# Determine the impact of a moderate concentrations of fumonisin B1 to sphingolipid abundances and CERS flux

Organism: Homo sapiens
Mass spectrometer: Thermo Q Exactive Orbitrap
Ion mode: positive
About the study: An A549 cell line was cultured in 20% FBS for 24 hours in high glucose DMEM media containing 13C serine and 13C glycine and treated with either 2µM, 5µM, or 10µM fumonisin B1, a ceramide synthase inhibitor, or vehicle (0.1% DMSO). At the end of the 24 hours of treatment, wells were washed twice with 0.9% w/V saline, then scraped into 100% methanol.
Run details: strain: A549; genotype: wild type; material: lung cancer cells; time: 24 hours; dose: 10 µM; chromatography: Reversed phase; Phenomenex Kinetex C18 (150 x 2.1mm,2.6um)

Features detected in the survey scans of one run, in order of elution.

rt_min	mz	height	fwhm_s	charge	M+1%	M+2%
1.63	542.849	3.4e5	19	-	-	-
1.63	566.894	3.2e5	17	-	-	-
1.63	367.999	2.1e5	21	-	-	-
1.63	748.840	1.9e5	15	-	-	-
1.63	680.814	1.7e5	16	-	-	-
1.63	486.888	1.3e5	18	-	-	-
1.63	251.989	1.3e5	24	-	-	-
1.64	221.042	2.3e5	18	-	-	-
1.64	394.945	3.5e5	25	-	-	-
1.64	540.852	3.2e5	19	-	-	-
1.65	424.935	1.2e6	18	1	9	-
1.65	318.887	5.1e5	19	-	-	-
1.65	402.887	5.0e5	18	-	-	-
1.65	688.885	3.5e5	18	1	18	-
1.65	622.855	2.4e5	17	-	-	-
1.65	682.811	2.0e5	17	-	-	-
1.65	706.856	2.0e5	14	-	-	-
1.65	740.770	1.9e5	8	-	-	-
1.65	331.002	1.6e5	20	-	-	-
1.65	742.767	1.3e5	15	-	-	-
1.65	396.942	1.2e5	24	-	-	-
1.66	296.066	1.4e6	13	1	7	7
1.66	548.923	1.1e6	20	-	-	-
1.66	410.958	1.1e6	24	-	-	-
1.66	482.894	6.9e5	18	-	-	-
1.66	333.992	2.4e5	17	-	-	-
1.66	278.899	2.3e5	18	-	-	-
1.66	296.010	1.8e5	27	-	-	-
1.66	616.910	1.4e5	15	-	-	-
1.67	328.954	6.4e5	26	-	-	-
1.67	344.929	2.6e5	20	-	-	-
1.67	287.993	2.1e5	26	-	-	-
1.67	316.028	2.0e5	20	-	-	-
1.67	704.858	1.9e5	15	-	-	-
1.67	401.913	1.8e5	24	-	-	-
1.67	225.035	1.7e5	29	-	-	-
1.68	550.920	6.3e5	21	-	-	-
1.68	712.929	4.0e5	14	1	19	61
1.68	476.948	3.3e5	20	-	-	-
1.68	690.882	3.2e5	17	-	-	-
